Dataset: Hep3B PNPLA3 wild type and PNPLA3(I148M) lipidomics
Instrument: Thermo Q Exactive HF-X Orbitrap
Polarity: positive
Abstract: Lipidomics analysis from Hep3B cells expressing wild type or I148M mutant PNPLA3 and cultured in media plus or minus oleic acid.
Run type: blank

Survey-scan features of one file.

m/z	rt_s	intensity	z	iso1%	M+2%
717.6694	1069	1.4e5	-	-	-
270.2427	1069	1.2e5	-	-	-
281.2949	1069	1.2e5	-	-	-
941.8554	1069	1.0e5	-	-	-
252.1806	1069	8.6e4	-	-	-
272.2219	1070	1.3e5	-	-	-
457.2722	1070	1.3e5	-	-	-
369.2981	1070	1.0e5	-	-	-
281.1730	1070	8.6e4	-	-	-
757.6932	1070	1.5e5	-	-	-
726.6109	1070	1.3e5	-	-	-
372.3217	1070	1.2e5	-	-	-
695.6441	1070	9.8e4	-	-	-
280.2633	1070	9.7e4	-	-	-
227.1639	1070	9.0e4	-	-	-
623.5026	1071	1.5e5	-	-	-
272.2583	1071	1.1e5	-	-	-
452.3577	1071	9.3e4	-	-	-
753.6590	1072	2.0e5	-	-	-
752.6551	1072	2.0e5	-	-	-
1030.9293	1072	1.6e5	-	-	-
549.4816	1072	1.6e5	-	-	-
726.4625	1072	1.2e5	-	-	-
399.3082	1072	1.1e5	-	-	-
209.1171	1072	1.0e5	-	-	-
630.4787	1072	1.0e5	-	-	-
704.5438	1072	9.9e4	-	-	-
710.6932	1073	1.7e5	-	-	-
258.2063	1073	1.1e5	-	-	-
383.2042	1073	1.0e5	-	-	-
218.1385	1073	1.0e5	-	-	-
274.2013	1073	1.0e5	-	-	-
267.1589	1073	9.8e4	-	-	-
742.6830	1073	9.2e4	-	-	-
261.1097	1074	1.7e5	-	-	-
247.1045	1074	1.4e5	-	-	-
283.2631	1074	1.2e5	-	-	-
751.6333	1074	1.1e5	-	-	-
255.1953	1074	1.0e5	-	-	-
433.3300	1074	8.8e4	-	-	-
1007.9437	1075	1.7e5	-	-	-
741.5778	1075	1.5e5	-	-	-
230.1386	1075	9.4e4	-	-	-
293.1736	1076	7.7e4	-	-	-
204.1231	1077	1.0e5	-	-	-
337.2351	1077	9.3e4	-	-	-
261.0657	1078	1.6e5	-	-	-
577.5129	1078	1.5e5	-	-	-
701.6906	1078	1.4e5	-	-	-
1043.9481	1078	1.3e5	-	-	-
311.2207	1078	1.1e5	-	-	-
235.1006	1078	9.7e4	-	-	-
539.5416	1078	9.7e4	-	-	-
310.3106	1078	9.7e4	-	-	-
409.1984	1079	1.8e5	-	-	-
660.5165	1079	1.3e5	-	-	-
330.3000	1079	1.2e5	-	-	-
352.3207	1079	1.0e5	-	-	-
572.4377	1079	8.6e4	-	-	-
259.2056	1079	8.0e4	-	-	-
388.3419	1080	1.4e5	-	-	-
281.1727	1080	1.0e5	-	-	-
708.5114	1080	1.8e5	-	-	-
1294.1616	1080	1.7e5	1	92	-
266.1384	1080	1.3e5	-	-	-
266.1729	1080	1.2e5	-	-	-
203.0590	1080	9.9e4	-	-	-
562.5755	1080	8.6e4	-	-	-
737.5455	1080	8.4e4	-	-	-
740.7046	1081	1.8e5	-	-	-
250.1780	1081	1.2e5	-	-	-
235.1691	1081	1.0e5	-	-	-
797.6872	1081	9.7e4	-	-	-
293.2099	1082	1.1e5	-	-	-
432.2380	1082	8.8e4	-	-	-
535.5026	1083	1.6e5	-	-	-
372.3212	1083	1.2e5	-	-	-
1008.9485	1083	9.8e4	-	-	-
275.1173	1083	9.1e4	-	-	-
572.4634	1084	1.6e5	-	-	-
815.7791	1084	1.4e5	-	-	-
567.4771	1084	1.4e5	-	-	-
1021.8309	1084	1.3e5	-	-	-
615.5793	1084	1.2e5	-	-	-
377.3255	1084	1.1e5	-	-	-
820.7128	1084	1.1e5	-	-	-
248.1240	1084	1.0e5	-	-	-
560.5209	1084	1.0e5	-	-	-
327.2512	1085	1.3e5	-	-	-
647.5594	1085	1.1e5	-	-	-
608.3875	1085	1.0e5	-	-	-
762.5568	1085	1.0e5	-	-	-
444.1862	1085	1.0e5	-	-	-
255.1953	1085	8.2e4	-	-	-
745.6962	1086	2.0e5	-	-	-
693.6869	1086	1.5e5	-	-	-
221.1536	1086	1.3e5	-	-	-
269.0743	1086	1.2e5	-	-	-
523.4519	1086	1.1e5	-	-	-
991.8681	1086	1.1e5	-	-	-
284.2946	1086	1.1e5	-	-	-
742.6817	1086	9.4e4	-	-	-
537.5097	1086	8.2e4	-	-	-
748.6668	1087	1.6e5	-	-	-
759.7154	1087	1.4e5	-	-	-
309.2269	1087	1.3e5	-	-	-
1007.9435	1087	1.3e5	-	-	-
213.1482	1087	1.2e5	-	-	-
425.3653	1087	1.2e5	-	-	-
558.4212	1087	1.1e5	-	-	-
272.2582	1087	8.8e4	-	-	-
1014.9392	1088	1.5e5	-	-	-
338.2666	1088	1.5e5	-	-	-
270.2425	1088	1.0e5	-	-	-
593.5705	1088	7.8e4	-	-	-
483.2720	1088	1.1e5	-	-	-
745.6965	1089	1.9e5	-	-	-
1017.8925	1089	1.5e5	1	67	-
308.2428	1089	1.1e5	-	-	-
983.8140	1089	9.4e4	-	-	-
689.6382	1090	1.5e5	-	-	-
616.4899	1090	1.4e5	-	-	-
233.1534	1090	1.1e5	-	-	-
274.2011	1090	1.1e5	-	-	-
732.6907	1090	1.1e5	-	-	-
302.2325	1090	1.1e5	-	-	-
801.6576	1091	2.0e5	-	-	-
542.4255	1091	1.4e5	-	-	-
675.6576	1091	1.1e5	-	-	-
1144.3671	1093	1.2e5	-	-	-
864.6253	1093	1.1e5	-	-	-
805.6080	1093	1.1e5	-	-	-
241.1795	1093	1.0e5	-	-	-
353.1358	1093	9.6e4	-	-	-
452.3580	1093	9.4e4	-	-	-
719.6153	1093	9.1e4	-	-	-
980.2793	1093	8.8e4	-	-	-
708.5115	1094	1.7e5	-	-	-
647.6462	1094	1.5e5	-	-	-
280.2633	1094	9.5e4	-	-	-
288.2168	1094	9.3e4	-	-	-
1304.3660	1095	1.7e5	-	-	-
982.8616	1095	1.5e5	-	-	-
646.6328	1095	1.4e5	-	-	-
239.1275	1095	1.1e5	-	-	-
792.6015	1095	1.1e5	-	-	-
999.8725	1095	1.1e5	-	-	-
642.6012	1095	1.1e5	-	-	-
311.2943	1095	1.0e5	-	-	-
271.1900	1095	9.5e4	-	-	-
630.4784	1095	9.3e4	-	-	-
1889.5132	1096	2.0e5	-	-	-
1891.5129	1096	1.2e5	-	-	-
521.5060	1096	1.2e5	-	-	-
207.1590	1096	1.2e5	-	-	-
299.2213	1096	1.1e5	-	-	-
751.6327	1096	1.0e5	-	-	-
1041.9277	1096	1.3e5	-	-	-
204.1230	1096	1.2e5	-	-	-
835.2379	1096	1.1e5	-	-	-
647.6243	1097	1.2e5	-	-	-
284.2946	1097	1.2e5	-	-	-
430.9136	1097	1.1e5	-	-	-
299.2578	1097	1.1e5	-	-	-
241.1223	1097	1.0e5	-	-	-
633.6304	1097	9.1e4	-	-	-
428.3848	1098	1.2e5	-	-	-
560.5211	1098	9.5e4	-	-	-
741.5769	1098	9.4e4	-	-	-
200.0958	1098	8.5e4	-	-	-
335.2201	1099	1.4e5	-	-	-
623.5404	1099	1.4e5	-	-	-
383.2042	1099	1.3e5	-	-	-
740.7037	1099	1.2e5	-	-	-
281.1729	1099	8.9e4	-	-	-
258.1699	1099	8.8e4	-	-	-
372.3212	1100	1.3e5	-	-	-
319.2841	1100	1.2e5	-	-	-
273.0620	1100	1.2e5	-	-	-
681.6856	1100	1.1e5	-	-	-
210.9777	1100	8.1e4	-	-	-
253.1794	1100	8.1e4	-	-	-
701.5470	1101	1.7e5	-	-	-
277.2160	1101	1.3e5	-	-	-
425.2871	1101	1.3e5	-	-	-
294.2426	1101	1.2e5	-	-	-
333.2996	1101	1.0e5	-	-	-
260.1855	1101	9.2e4	-	-	-
727.7005	1101	9.0e4	-	-	-
257.1737	1101	8.2e4	-	-	-
262.0502	1102	1.1e5	-	-	-
259.2054	1102	1.1e5	-	-	-
1008.9480	1102	1.0e5	-	-	-
308.2431	1102	9.9e4	-	-	-
983.8139	1102	9.0e4	-	-	-
304.1752	1102	7.9e4	-	-	-
651.5727	1102	7.8e4	-	-	-
712.6443	1103	1.7e5	-	-	-
424.8966	1103	1.6e5	-	-	-
709.5148	1103	1.5e5	-	-	-
505.5103	1103	1.3e5	-	-	-
595.5081	1103	1.2e5	-	-	-
447.3449	1103	1.2e5	-	-	-
696.2199	1103	1.1e5	-	-	-
243.2065	1103	1.0e5	-	-	-
307.1886	1103	1.0e5	-	-	-
707.0805	1103	1.0e5	-	-	-
344.3159	1103	9.0e4	-	-	-
528.4373	1103	8.7e4	-	-	-
1288.1123	1104	1.3e5	-	-	-
457.3495	1104	1.1e5	-	-	-
348.2016	1104	1.0e5	-	-	-
275.1175	1104	9.1e4	-	-	-
261.9609	1104	1.3e5	-	-	-
253.2161	1104	1.1e5	-	-	-
267.2317	1104	9.0e4	-	-	-
275.2004	1104	8.8e4	-	-	-
748.6821	1105	1.3e5	-	-	-
255.2317	1105	1.2e5	-	-	-
280.2634	1105	1.0e5	-	-	-
416.3730	1105	8.6e4	-	-	-
741.5779	1106	1.0e5	-	-	-
432.2379	1106	9.9e4	-	-	-
271.2266	1106	9.7e4	-	-	-
539.5418	1106	9.0e4	-	-	-
608.3871	1106	7.7e4	-	-	-
330.3001	1107	1.5e5	-	-	-
533.5415	1107	1.3e5	-	-	-
233.1534	1107	1.2e5	-	-	-
804.7168	1107	1.1e5	-	-	-
820.7125	1107	1.1e5	-	-	-
577.5127	1107	1.1e5	-	-	-
235.1692	1107	9.7e4	-	-	-
386.1961	1107	9.1e4	-	-	-
645.6613	1107	7.8e4	-	-	-
508.9963	1108	1.1e5	-	-	-
293.2099	1108	1.1e5	-	-	-
211.1691	1108	1.0e5	-	-	-
558.4214	1108	1.0e5	-	-	-
372.3472	1108	9.9e4	-	-	-
226.0121	1108	9.6e4	-	-	-
693.6870	1109	1.6e5	-	-	-
572.4637	1109	1.2e5	-	-	-
218.1387	1109	1.2e5	-	-	-
281.2949	1109	1.2e5	-	-	-
704.5433	1109	9.2e4	-	-	-
523.4520	1110	1.3e5	-	-	-
239.1275	1110	1.2e5	-	-	-
409.3713	1110	1.2e5	-	-	-
1030.9327	1110	1.2e5	-	-	-
1247.1657	1110	1.2e5	-	-	-
792.6009	1110	1.1e5	-	-	-
593.5696	1110	1.1e5	-	-	-
607.5457	1110	1.1e5	-	-	-
369.3108	1110	8.9e4	-	-	-
283.1896	1111	1.0e5	-	-	-
835.2387	1111	1.0e5	-	-	-
247.0925	1112	1.2e5	-	-	-
216.1958	1112	1.1e5	-	-	-
353.1357	1112	9.0e4	-	-	-
267.1952	1112	1.6e5	-	-	-
784.7282	1112	1.2e5	-	-	-
225.1849	1112	1.1e5	-	-	-
267.1718	1112	8.6e4	-	-	-
304.1751	1113	1.0e5	-	-	-
259.1903	1113	9.4e4	-	-	-
1377.3823	1114	1.5e5	1	130	-
816.7181	1114	1.4e5	-	-	-
675.6575	1114	1.2e5	-	-	-
311.2944	1114	1.2e5	-	-	-
696.2194	1114	1.2e5	-	-	-
864.6252	1114	1.1e5	-	-	-
338.2171	1114	9.7e4	-	-	-
305.2684	1115	1.6e5	-	-	-
801.7265	1115	1.6e5	-	-	-
492.3666	1115	1.3e5	-	-	-
762.6993	1115	9.8e4	-	-	-
408.3323	1115	9.5e4	-	-	-
275.1173	1115	9.5e4	-	-	-
310.3105	1115	9.3e4	-	-	-
371.2272	1115	7.8e4	-	-	-
353.2490	1116	1.3e5	-	-	-
260.1536	1116	1.0e5	-	-	-
232.1808	1116	8.9e4	-	-	-
549.4818	1117	1.2e5	-	-	-
275.2004	1117	9.8e4	-	-	-
623.5411	1118	1.3e5	-	-	-
352.3209	1118	1.2e5	-	-	-
709.5158	1118	1.1e5	-	-	-
327.2013	1118	1.1e5	-	-	-
218.1077	1118	1.1e5	-	-	-
399.3081	1118	1.1e5	-	-	-
482.3243	1118	1.0e5	-	-	-
225.1960	1118	9.4e4	-	-	-
364.3053	1118	8.8e4	-	-	-
549.5391	1118	8.7e4	-	-	-
331.2087	1119	1.9e5	-	-	-
209.1535	1119	1.6e5	-	-	-
540.4107	1119	1.2e5	-	-	-
722.5278	1119	1.2e5	-	-	-
615.5794	1119	1.0e5	-	-	-
740.7058	1120	1.3e5	-	-	-
686.4392	1120	1.2e5	-	-	-
820.7121	1120	1.1e5	-	-	-
616.4632	1120	1.0e5	-	-	-
258.2063	1120	1.1e5	-	-	-
302.2326	1120	1.0e5	-	-	-
348.2016	1120	9.9e4	-	-	-
312.9880	1120	9.2e4	-	-	-
508.9965	1121	1.3e5	-	-	-
425.2871	1121	1.2e5	-	-	-
248.1239	1121	1.0e5	-	-	-
533.5423	1121	9.6e4	-	-	-
725.5171	1121	8.9e4	-	-	-
518.3699	1121	8.8e4	-	-	-
287.0806	1122	1.4e5	-	-	-
528.4374	1122	1.3e5	-	-	-
907.2599	1122	1.1e5	-	-	-
389.2506	1122	9.5e4	-	-	-
272.2218	1122	9.0e4	-	-	-
208.1331	1122	8.8e4	-	-	-
229.1047	1122	8.1e4	-	-	-
731.6625	1124	2.0e5	-	-	-
234.2063	1124	1.5e5	-	-	-
647.6255	1124	1.3e5	-	-	-
244.1542	1124	1.2e5	-	-	-
273.0620	1124	1.1e5	-	-	-
1041.9274	1124	1.1e5	-	-	-
227.1277	1124	9.8e4	-	-	-
377.3257	1124	9.1e4	-	-	-
212.1644	1124	8.9e4	-	-	-
268.1754	1124	8.6e4	-	-	-
708.5123	1125	1.7e5	-	-	-
607.5456	1125	1.5e5	-	-	-
595.5086	1125	1.3e5	-	-	-
647.6477	1125	1.2e5	-	-	-
805.6075	1125	1.1e5	-	-	-
966.8671	1125	1.1e5	-	-	-
325.2728	1125	1.0e5	-	-	-
200.0958	1125	8.2e4	-	-	-
269.0743	1126	1.5e5	-	-	-
309.2047	1126	9.7e4	-	-	-
1043.9477	1126	8.7e4	-	-	-
277.2160	1127	1.5e5	-	-	-
642.6019	1127	1.2e5	-	-	-
261.9611	1127	1.1e5	-	-	-
421.2008	1127	1.1e5	-	-	-
271.2266	1127	1.0e5	-	-	-
266.1728	1127	1.0e5	-	-	-
542.4262	1127	9.7e4	-	-	-
733.6640	1127	8.1e4	-	-	-
250.1783	1128	1.2e5	-	-	-
586.4525	1128	1.1e5	-	-	-
996.9152	1128	1.0e5	-	-	-
864.6247	1128	9.7e4	-	-	-
413.3237	1128	9.0e4	-	-	-
272.2583	1128	1.1e5	-	-	-
983.8139	1128	9.4e4	-	-	-
204.1230	1128	9.1e4	-	-	-
283.1900	1128	9.0e4	-	-	-
748.6661	1129	1.6e5	-	-	-
265.2161	1129	1.2e5	-	-	-
231.1591	1129	1.1e5	-	-	-
492.8842	1129	1.0e5	-	-	-
241.1796	1130	1.2e5	-	-	-
1311.1766	1130	9.1e4	-	-	-
311.2206	1130	8.8e4	-	-	-
759.7155	1131	1.8e5	-	-	-
327.2515	1131	1.5e5	-	-	-
262.0502	1131	1.3e5	-	-	-
229.1046	1131	1.3e5	-	-	-
483.2719	1131	1.2e5	-	-	-
312.9880	1131	1.2e5	-	-	-
463.3537	1131	1.2e5	-	-	-
224.1491	1131	9.0e4	-	-	-
247.0925	1132	1.3e5	-	-	-
646.6330	1132	1.2e5	-	-	-
561.5730	1132	1.1e5	-	-	-
225.1848	1132	1.1e5	-	-	-
260.1856	1132	1.0e5	-	-	-
285.2061	1132	1.0e5	-	-	-
293.2101	1132	9.6e4	-	-	-
281.1729	1132	9.2e4	-	-	-
241.1224	1132	8.5e4	-	-	-
748.6815	1133	1.5e5	-	-	-
680.5772	1133	1.3e5	-	-	-
430.9138	1133	1.1e5	-	-	-
633.6319	1133	1.0e5	-	-	-
274.2010	1133	1.0e5	-	-	-
302.2323	1133	1.0e5	-	-	-
252.1808	1133	9.5e4	-	-	-
1310.1688	1133	9.3e4	-	-	-
281.2951	1134	1.4e5	-	-	-
338.2171	1134	1.1e5	-	-	-
287.0805	1134	1.0e5	-	-	-
907.2590	1134	1.0e5	-	-	-
271.1902	1134	1.0e5	-	-	-
255.2317	1134	9.5e4	-	-	-
288.2168	1134	8.7e4	-	-	-
263.1165	1134	8.6e4	-	-	-
